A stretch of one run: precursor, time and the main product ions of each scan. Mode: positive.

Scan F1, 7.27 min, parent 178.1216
m=178.124 h=999
m=120.053 h=121
m=119.050 h=235
m=91.051 h=68

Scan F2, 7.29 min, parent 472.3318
m=472.328 h=999
m=469.667 h=551
m=435.364 h=184
m=432.979 h=241
m=359.203 h=207
m=358.126 h=241
m=333.315 h=230
m=227.205 h=230
m=187.034 h=298
m=157.084 h=275
m=101.095 h=230

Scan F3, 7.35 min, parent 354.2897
m=333.298 h=49
m=332.298 h=153
m=331.300 h=999
m=313.285 h=226
m=295.281 h=91
m=289.254 h=80
m=283.210 h=60
m=275.220 h=52
m=258.171 h=47
m=231.123 h=60
m=201.073 h=60
m=195.211 h=54
m=163.111 h=54
m=147.084 h=171
m=146.104 h=52
m=145.071 h=47
m=142.948 h=57
m=131.090 h=78
m=125.133 h=49
m=125.076 h=75
m=117.072 h=73
m=113.079 h=135
m=111.109 h=60
m=111.059 h=62
m=109.116 h=101
m=101.043 h=54
m=95.013 h=226
m=77.006 h=169

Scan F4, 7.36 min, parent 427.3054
m=427.305 h=999
m=425.174 h=55
m=301.136 h=71
m=299.740 h=123
m=286.103 h=120
m=219.091 h=104
m=168.175 h=75
m=166.157 h=94
m=133.089 h=130

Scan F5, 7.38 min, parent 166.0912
m=166.095 h=301
m=142.969 h=51
m=125.073 h=65
m=124.087 h=999
m=121.063 h=53
m=109.063 h=48
m=107.066 h=104
m=84.042 h=67
m=83.059 h=55

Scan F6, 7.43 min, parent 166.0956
m=166.097 h=999
m=126.078 h=53
m=125.088 h=189
m=125.070 h=66
m=124.089 h=415

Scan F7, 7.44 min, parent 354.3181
m=354.315 h=614
m=352.102 h=104
m=351.307 h=104
m=349.306 h=80
m=340.833 h=142
m=336.066 h=83
m=333.304 h=73
m=332.310 h=281
m=331.305 h=999
m=316.315 h=108
m=313.285 h=506
m=295.272 h=118
m=295.162 h=69
m=273.177 h=118
m=214.189 h=76
m=201.053 h=76
m=190.169 h=76
m=161.095 h=94
m=159.120 h=69
m=131.092 h=205
m=129.066 h=111
m=124.994 h=101
m=117.076 h=257
m=113.024 h=104
m=99.046 h=66
m=97.103 h=243
m=95.016 h=288
m=75.028 h=69

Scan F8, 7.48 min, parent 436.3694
m=298.801 h=97
m=294.140 h=83
m=285.184 h=64
m=252.875 h=61
m=205.188 h=64
m=186.883 h=58
m=184.896 h=69
m=177.113 h=58
m=175.129 h=67
m=166.980 h=67
m=116.996 h=225
m=113.134 h=64
m=98.985 h=999

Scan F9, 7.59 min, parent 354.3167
m=354.312 h=711
m=349.307 h=216
m=333.754 h=62
m=332.385 h=96
m=332.303 h=443
m=331.300 h=999
m=315.296 h=72
m=313.290 h=519
m=309.891 h=76
m=261.272 h=62
m=245.233 h=165
m=234.186 h=79
m=232.214 h=76
m=192.988 h=96
m=192.085 h=82
m=184.068 h=62
m=175.114 h=110
m=158.965 h=79
m=147.081 h=127
m=143.087 h=79
m=139.079 h=103
m=131.088 h=172
m=125.135 h=158
m=117.075 h=55
m=113.079 h=58
m=99.064 h=93
m=95.015 h=130
m=77.005 h=244

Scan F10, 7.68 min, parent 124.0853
m=124.087 h=999
m=107.060 h=45
m=83.060 h=22

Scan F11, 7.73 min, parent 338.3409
m=338.338 h=999
m=323.314 h=73
m=322.320 h=96
m=321.317 h=102
m=303.292 h=53
m=254.246 h=82
m=247.131 h=70
m=225.226 h=91
m=182.187 h=73
m=179.172 h=70
m=177.113 h=96
m=170.151 h=76
m=167.146 h=76
m=142.128 h=117
m=127.144 h=55
m=122.106 h=64
m=121.100 h=82
m=114.893 h=105

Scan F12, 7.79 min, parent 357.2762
m=357.275 h=999
m=355.751 h=102
m=339.267 h=76
m=310.303 h=140
m=295.241 h=99
m=261.194 h=121
m=252.236 h=102
m=229.197 h=153
m=226.149 h=70
m=215.179 h=115
m=195.135 h=70
m=184.890 h=73
m=166.021 h=121
m=164.150 h=70
m=161.130 h=146
m=159.113 h=76
m=155.089 h=137
m=147.116 h=178
m=147.077 h=86
m=143.123 h=80
m=141.090 h=95
m=139.075 h=76
m=135.115 h=80
m=122.106 h=80
m=117.074 h=86
m=83.087 h=191
m=81.071 h=83
m=77.009 h=115

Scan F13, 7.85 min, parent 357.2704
m=357.273 h=999
m=355.242 h=64
m=350.282 h=57
m=339.358 h=64
m=332.305 h=80
m=314.312 h=50
m=297.257 h=54
m=296.284 h=46
m=261.183 h=52
m=247.169 h=70
m=243.176 h=54
m=235.171 h=70
m=233.151 h=52
m=225.006 h=68
m=217.165 h=54
m=175.105 h=57
m=161.131 h=120
m=159.116 h=57
m=150.101 h=46
m=147.110 h=64
m=147.087 h=48
m=133.100 h=71
m=121.101 h=82
m=109.101 h=84
m=99.109 h=63
m=85.051 h=66
m=77.023 h=57
m=77.006 h=54

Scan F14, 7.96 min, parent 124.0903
m=124.087 h=999
m=107.087 h=20
m=97.073 h=18
m=84.059 h=28
m=83.059 h=33

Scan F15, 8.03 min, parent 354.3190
m=354.318 h=374
m=350.293 h=85
m=348.829 h=77
m=331.301 h=999
m=331.245 h=85
m=326.860 h=80
m=314.292 h=141
m=313.290 h=150
m=275.198 h=106
m=247.166 h=130
m=231.179 h=77
m=223.167 h=130
m=191.162 h=91
m=187.149 h=85
m=149.095 h=121
m=137.127 h=103
m=135.121 h=80
m=131.091 h=94
m=121.099 h=127
m=119.084 h=82
m=117.075 h=106
m=111.119 h=106
m=107.075 h=85
m=103.053 h=82
m=97.101 h=80
m=93.038 h=165
m=77.007 h=153
m=75.026 h=80

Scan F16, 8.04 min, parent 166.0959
m=166.096 h=579
m=148.082 h=61
m=142.970 h=44
m=125.085 h=125
m=124.085 h=999

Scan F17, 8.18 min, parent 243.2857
m=243.284 h=999
m=241.281 h=147
m=224.066 h=147
m=185.088 h=147
m=85.101 h=753

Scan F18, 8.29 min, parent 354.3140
m=354.315 h=666
m=349.312 h=328
m=332.307 h=292
m=331.301 h=999
m=331.256 h=86
m=315.289 h=92
m=314.301 h=102
m=313.287 h=417
m=293.134 h=81
m=287.243 h=66
m=208.097 h=92
m=181.131 h=79
m=177.116 h=94
m=147.084 h=270
m=141.162 h=71
m=131.090 h=76
m=130.072 h=61
m=117.072 h=140
m=116.980 h=81
m=114.027 h=74
m=109.104 h=61
m=107.060 h=64
m=105.036 h=74
m=101.042 h=97
m=86.053 h=104
m=85.102 h=97
m=77.003 h=97
m=75.027 h=79

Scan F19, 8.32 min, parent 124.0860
m=124.086 h=999
m=83.058 h=12

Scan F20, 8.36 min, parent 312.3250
m=312.322 h=999
m=310.303 h=165
m=310.217 h=79
m=293.150 h=65
m=292.249 h=62
m=271.275 h=65
m=269.288 h=79
m=254.946 h=96
m=239.233 h=86
m=235.109 h=114
m=211.060 h=86
m=182.955 h=83
m=154.159 h=79
m=137.135 h=86
m=125.078 h=76
m=76.044 h=114

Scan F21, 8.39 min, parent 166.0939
m=166.098 h=999
m=125.089 h=97
m=124.086 h=305
m=120.079 h=53
m=84.043 h=361

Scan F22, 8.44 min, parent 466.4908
m=464.515 h=410
m=436.044 h=461
m=418.188 h=743
m=347.166 h=794
m=345.238 h=589
m=302.060 h=487
m=283.128 h=692
m=252.180 h=410
m=171.137 h=999
m=171.091 h=564
m=121.101 h=692
m=81.069 h=615

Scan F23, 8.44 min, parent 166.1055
m=125.082 h=114
m=125.071 h=87
m=124.086 h=999

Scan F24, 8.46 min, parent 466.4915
m=464.330 h=298
m=457.390 h=298
m=435.675 h=491
m=432.364 h=316
m=425.310 h=666
m=405.232 h=403
m=379.311 h=403
m=347.228 h=298
m=272.153 h=438
m=271.206 h=473
m=270.267 h=421
m=242.251 h=999
m=227.196 h=298
m=225.032 h=316
m=193.184 h=579
m=162.904 h=386
m=96.014 h=526

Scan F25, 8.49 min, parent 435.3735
m=433.295 h=30
m=318.219 h=44
m=281.113 h=23
m=267.166 h=53
m=238.086 h=21
m=232.986 h=25
m=214.982 h=24
m=177.165 h=22
m=168.071 h=28
m=166.991 h=24
m=124.089 h=21
m=116.995 h=120
m=98.984 h=999

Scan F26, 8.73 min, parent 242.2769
m=240.215 h=255
m=85.102 h=999

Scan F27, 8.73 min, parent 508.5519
m=506.330 h=624
m=467.508 h=700
m=465.384 h=974
m=439.862 h=550
m=417.160 h=450
m=405.354 h=400
m=380.251 h=475
m=335.245 h=525
m=313.259 h=999
m=312.320 h=750
m=311.297 h=600
m=286.305 h=600
m=256.260 h=849
m=254.244 h=550
m=228.139 h=575
m=211.816 h=600
m=147.120 h=774
m=144.101 h=849
m=123.010 h=675
m=117.089 h=450
m=77.009 h=675

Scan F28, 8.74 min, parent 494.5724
m=492.547 h=377
m=492.507 h=603
m=491.322 h=547
m=477.377 h=547
m=473.404 h=339
m=467.824 h=320
m=459.350 h=415
m=457.276 h=490
m=453.324 h=999
m=435.361 h=339
m=339.909 h=377
m=295.094 h=434
m=261.164 h=320
m=254.042 h=471
m=222.138 h=302
m=189.090 h=452
m=188.083 h=415
m=112.088 h=452
m=98.984 h=829

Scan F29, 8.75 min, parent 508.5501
m=506.299 h=196
m=505.567 h=185
m=505.332 h=999
m=491.535 h=271
m=469.326 h=206
m=457.956 h=206
m=457.813 h=196
m=457.272 h=304
m=432.389 h=206
m=419.253 h=217
m=391.184 h=271
m=313.278 h=271
m=298.276 h=271
m=284.296 h=358
m=256.265 h=641
m=249.125 h=228
m=231.135 h=217
m=221.226 h=196
m=215.177 h=174
m=165.087 h=206
m=137.095 h=337
m=126.962 h=358
m=126.063 h=391

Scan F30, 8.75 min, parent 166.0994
m=166.096 h=999
m=149.074 h=67
m=148.084 h=35
m=142.967 h=50
m=125.066 h=138
m=124.087 h=794
m=123.083 h=43
m=121.069 h=41
m=84.046 h=138

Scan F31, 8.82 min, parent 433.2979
m=433.297 h=166
m=431.351 h=114
m=431.252 h=32
m=315.235 h=31
m=281.102 h=32
m=279.188 h=23
m=268.089 h=40
m=267.174 h=40
m=267.084 h=28
m=248.011 h=42
m=228.999 h=29
m=213.007 h=54
m=203.117 h=23
m=198.982 h=24
m=198.010 h=33
m=197.001 h=46
m=194.994 h=38
m=181.980 h=30
m=180.990 h=24
m=167.070 h=49
m=164.985 h=23
m=137.059 h=23
m=123.119 h=22
m=119.020 h=26
m=116.995 h=180
m=113.134 h=23
m=98.984 h=999
m=85.098 h=26

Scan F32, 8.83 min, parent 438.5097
m=436.500 h=109
m=436.306 h=122
m=436.169 h=62
m=381.157 h=56
m=379.203 h=59
m=355.298 h=62
m=343.185 h=62
m=317.132 h=72
m=282.272 h=66
m=259.129 h=81
m=242.286 h=125
m=240.884 h=53
m=219.963 h=81
m=217.200 h=50
m=211.030 h=87
m=197.997 h=50
m=187.060 h=97
m=175.128 h=59
m=168.035 h=62
m=116.994 h=268
m=98.984 h=999
m=97.100 h=59
m=89.061 h=109

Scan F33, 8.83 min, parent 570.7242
m=568.559 h=726
m=568.439 h=781
m=567.347 h=563
m=551.395 h=636
m=526.115 h=491
m=490.249 h=472
m=427.278 h=399
m=313.270 h=491
m=311.311 h=418
m=306.109 h=399
m=284.290 h=636
m=283.251 h=399
m=258.167 h=508
m=252.268 h=436
m=245.168 h=454
m=235.163 h=508
m=233.169 h=508
m=205.155 h=999
m=186.119 h=726
m=170.155 h=472
m=167.083 h=418
m=161.137 h=472
m=117.092 h=981
m=111.118 h=472
m=108.086 h=436
m=102.088 h=472
m=87.045 h=508
m=81.032 h=835

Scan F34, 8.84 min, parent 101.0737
m=101.071 h=999
m=83.088 h=53

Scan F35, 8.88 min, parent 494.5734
m=494.567 h=999
m=492.553 h=38
m=492.432 h=52
m=492.339 h=42
m=489.472 h=40
m=477.467 h=47
m=453.338 h=134
m=435.362 h=42
m=421.219 h=56
m=375.254 h=45
m=353.300 h=42
m=285.181 h=61
m=279.233 h=68
m=267.175 h=125
m=256.240 h=61
m=243.281 h=71
m=231.129 h=54
m=207.167 h=47
m=171.013 h=75
m=155.012 h=59
m=135.115 h=56
m=116.996 h=125
m=111.052 h=71
m=98.985 h=101

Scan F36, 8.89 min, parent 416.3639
m=416.359 h=999
m=414.431 h=61
m=414.322 h=83
m=414.259 h=64
m=399.274 h=59
m=397.424 h=59
m=384.219 h=123
m=381.225 h=71
m=342.102 h=76
m=338.215 h=56
m=337.244 h=69
m=299.176 h=81
m=235.213 h=47
m=231.178 h=47
m=208.123 h=44
m=191.106 h=204
m=176.149 h=66
m=162.910 h=91
m=153.053 h=115
m=152.075 h=66
m=151.075 h=245
m=150.069 h=56
m=137.057 h=83
m=136.039 h=64
m=120.090 h=56
m=119.084 h=187
m=93.074 h=47
m=86.106 h=54

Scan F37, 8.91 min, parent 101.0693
m=101.211 h=40
m=101.107 h=60
m=101.070 h=999
m=100.078 h=222

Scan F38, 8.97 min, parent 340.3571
m=340.355 h=999
m=338.338 h=186
m=337.156 h=40
m=325.178 h=57
m=322.321 h=57
m=321.317 h=87
m=303.310 h=38
m=298.307 h=40
m=284.296 h=65
m=282.278 h=40
m=263.161 h=38
m=240.227 h=44
m=230.102 h=65
m=213.206 h=63
m=212.113 h=46
m=184.073 h=63
m=170.151 h=63
m=164.152 h=57
m=149.128 h=57
m=141.165 h=34
m=121.096 h=40
m=113.135 h=80
m=113.067 h=108
m=80.951 h=57

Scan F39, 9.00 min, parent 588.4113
m=586.046 h=500
m=585.463 h=257
m=583.399 h=283
m=558.028 h=526
m=555.380 h=297
m=551.426 h=257
m=532.227 h=324
m=531.395 h=364
m=531.246 h=999
m=467.813 h=432
m=433.049 h=419
m=422.397 h=419
m=419.123 h=310
m=373.249 h=459
m=363.066 h=257
m=321.207 h=635
m=305.299 h=459
m=278.189 h=351
m=274.933 h=351
m=273.710 h=364
m=244.161 h=270
m=238.893 h=432
m=204.178 h=297
m=200.101 h=257
m=175.127 h=310
m=109.103 h=378

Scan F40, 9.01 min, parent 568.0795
m=566.568 h=674
m=566.467 h=90
m=565.572 h=983
m=565.317 h=136
m=523.659 h=93
m=476.352 h=99
m=327.107 h=87
m=311.307 h=254
m=310.312 h=869
m=299.302 h=130
m=283.283 h=247
m=282.274 h=464
m=234.186 h=105
m=233.169 h=130
m=204.155 h=96
m=204.130 h=99
m=194.176 h=121
m=189.171 h=105
m=186.127 h=99
m=175.133 h=421
m=157.126 h=102
m=146.113 h=192
m=137.104 h=300
m=117.091 h=999
m=115.073 h=139
m=109.103 h=90
m=108.086 h=161
m=101.099 h=87

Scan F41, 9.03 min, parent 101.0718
m=101.070 h=999
m=82.068 h=148

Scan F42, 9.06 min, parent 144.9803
m=144.983 h=183
m=131.965 h=29
m=121.965 h=999
m=104.045 h=162
m=101.070 h=51

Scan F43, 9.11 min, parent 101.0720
m=101.111 h=38
m=101.071 h=999
m=100.074 h=108
m=100.051 h=52

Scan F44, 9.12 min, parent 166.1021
m=149.072 h=31
m=148.085 h=65
m=138.109 h=42
m=137.108 h=42
m=125.078 h=59
m=124.086 h=999
m=84.046 h=109
m=83.061 h=119

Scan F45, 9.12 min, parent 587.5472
m=587.552 h=999
m=586.042 h=379
m=585.323 h=68
m=584.486 h=74
m=532.244 h=79
m=517.995 h=71
m=473.312 h=76
m=457.236 h=130
m=378.407 h=68
m=325.887 h=93
m=310.316 h=102
m=293.299 h=68
m=291.223 h=150
m=283.299 h=85
m=279.239 h=91
m=247.835 h=110
m=241.944 h=85
m=233.177 h=221
m=231.015 h=68
m=218.939 h=141
m=190.977 h=71
m=189.169 h=99
m=175.135 h=221
m=146.111 h=68
m=133.093 h=96
m=118.097 h=79
m=101.069 h=79
m=80.950 h=79

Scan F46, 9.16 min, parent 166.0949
m=166.097 h=999
m=142.966 h=27
m=125.072 h=107
m=124.088 h=730
m=124.065 h=25
m=84.046 h=100

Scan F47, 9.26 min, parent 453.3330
m=453.331 h=999
m=451.512 h=50
m=451.211 h=37
m=450.453 h=20
m=426.475 h=25
m=409.195 h=20
m=401.304 h=27
m=398.223 h=20
m=313.284 h=30
m=313.208 h=23
m=284.809 h=27
m=279.230 h=37
m=216.928 h=33
m=208.916 h=32
m=199.165 h=33
m=193.040 h=38
m=190.900 h=32
m=189.051 h=20
m=188.039 h=170
m=187.036 h=690
m=98.985 h=23
m=87.041 h=20

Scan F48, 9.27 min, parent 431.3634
m=429.364 h=188
m=429.281 h=460
m=385.345 h=162
m=261.125 h=114
m=218.124 h=110
m=207.098 h=329
m=203.107 h=197
m=190.902 h=110
m=188.076 h=110
m=181.086 h=96
m=179.107 h=123
m=179.070 h=307
m=175.116 h=149
m=175.068 h=101
m=169.039 h=149
m=167.069 h=999
m=165.086 h=123
m=165.052 h=101
m=151.071 h=101
m=148.086 h=110
m=137.130 h=101
m=133.063 h=136
m=132.085 h=96
m=124.115 h=118
m=116.994 h=101
m=109.101 h=101
m=98.986 h=272
m=85.097 h=114

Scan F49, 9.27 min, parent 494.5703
m=494.567 h=999
m=492.601 h=46
m=492.514 h=40
m=492.302 h=51
m=454.341 h=42
m=453.333 h=145
m=432.291 h=40
m=419.254 h=80
m=415.413 h=57
m=413.360 h=51
m=377.224 h=55
m=371.264 h=63
m=339.089 h=55
m=327.107 h=38
m=325.070 h=46
m=270.291 h=51
m=269.037 h=48
m=242.281 h=40
m=187.033 h=150
m=179.037 h=51
m=177.115 h=72
m=160.910 h=48
m=157.120 h=46
m=131.072 h=91
m=99.083 h=61
m=98.983 h=74
m=85.101 h=57
m=83.088 h=74

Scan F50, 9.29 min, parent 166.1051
m=150.072 h=43
m=149.070 h=20
m=149.016 h=32
m=148.086 h=89
m=137.065 h=25
m=125.076 h=48
m=124.087 h=999
m=123.090 h=48
m=122.086 h=37
m=84.043 h=40
m=83.062 h=34
m=82.026 h=36

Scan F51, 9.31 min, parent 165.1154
m=149.067 h=84
m=148.093 h=96
m=147.091 h=102
m=124.085 h=999
m=124.048 h=54
m=83.061 h=102
m=82.069 h=63

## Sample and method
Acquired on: maXis
Study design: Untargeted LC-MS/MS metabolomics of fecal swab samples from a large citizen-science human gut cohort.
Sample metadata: run type: blank
Data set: AmericanGut3K dataset
MassIVE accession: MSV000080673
